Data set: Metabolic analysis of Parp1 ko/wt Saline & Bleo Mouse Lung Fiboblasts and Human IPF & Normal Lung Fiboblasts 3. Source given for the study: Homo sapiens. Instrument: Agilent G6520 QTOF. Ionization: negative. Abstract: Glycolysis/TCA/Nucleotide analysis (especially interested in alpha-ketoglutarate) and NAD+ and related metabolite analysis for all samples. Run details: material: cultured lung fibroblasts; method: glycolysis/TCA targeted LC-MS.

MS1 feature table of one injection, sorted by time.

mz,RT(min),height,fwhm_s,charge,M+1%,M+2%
276.928,25.93,8.3e2,8,-,-,-
978.975,25.93,5.8e2,34,-,-,-
214.912,25.93,5.4e2,43,-,-,-
248.040,25.93,5.2e2,9,-,-,-
728.995,25.93,4.9e2,42,-,-,-
115.075,25.95,6.8e2,35,-,-,-
241.214,25.95,5.2e2,7,-,-,-
208.070,25.98,8.6e2,68,-,-,-
335.898,25.98,7.2e2,16,-,-,-
255.820,25.98,5.3e2,18,-,-,-
194.905,26.00,9.3e2,35,-,-,-
310.898,26.02,7.9e2,25,-,-,-
337.894,26.03,7.2e2,16,-,-,-
211.930,26.03,6.7e2,8,-,-,-
284.267,26.03,6.5e2,38,-,-,-
982.314,26.03,6.1e2,7,-,-,-
260.919,26.05,9.2e2,28,-,-,-
272.884,26.05,6.6e2,9,-,-,-
306.075,26.05,6.3e2,9,-,-,-
196.902,26.05,5.2e2,7,-,-,-
968.006,26.07,9.9e2,13,-,-,-
257.817,26.07,6.2e2,14,-,-,-
171.138,26.07,6.1e2,25,-,-,-
338.895,26.08,6.6e2,39,-,-,-
1080.001,26.08,6.0e2,11,-,-,-
364.888,26.10,6.9e2,22,-,-,-
143.106,26.10,6.5e2,18,-,-,-
329.917,26.10,6.2e2,10,-,-,-
152.937,26.10,6.0e2,10,-,-,-
693.969,26.10,4.6e2,20,-,-,-
1007.998,26.12,5.8e2,60,-,-,-
299.007,26.15,5.6e2,7,-,-,-
285.046,26.15,5.4e2,24,-,-,-
171.100,26.15,4.9e2,22,-,-,-
116.971,26.15,4.8e2,12,-,-,-
338.894,26.17,6.4e2,34,-,-,-
305.023,26.17,4.9e2,6,-,-,-
209.065,26.17,4.5e2,21,-,-,-
271.084,26.17,4.4e2,14,-,-,-
272.880,26.22,5.4e2,12,-,-,-
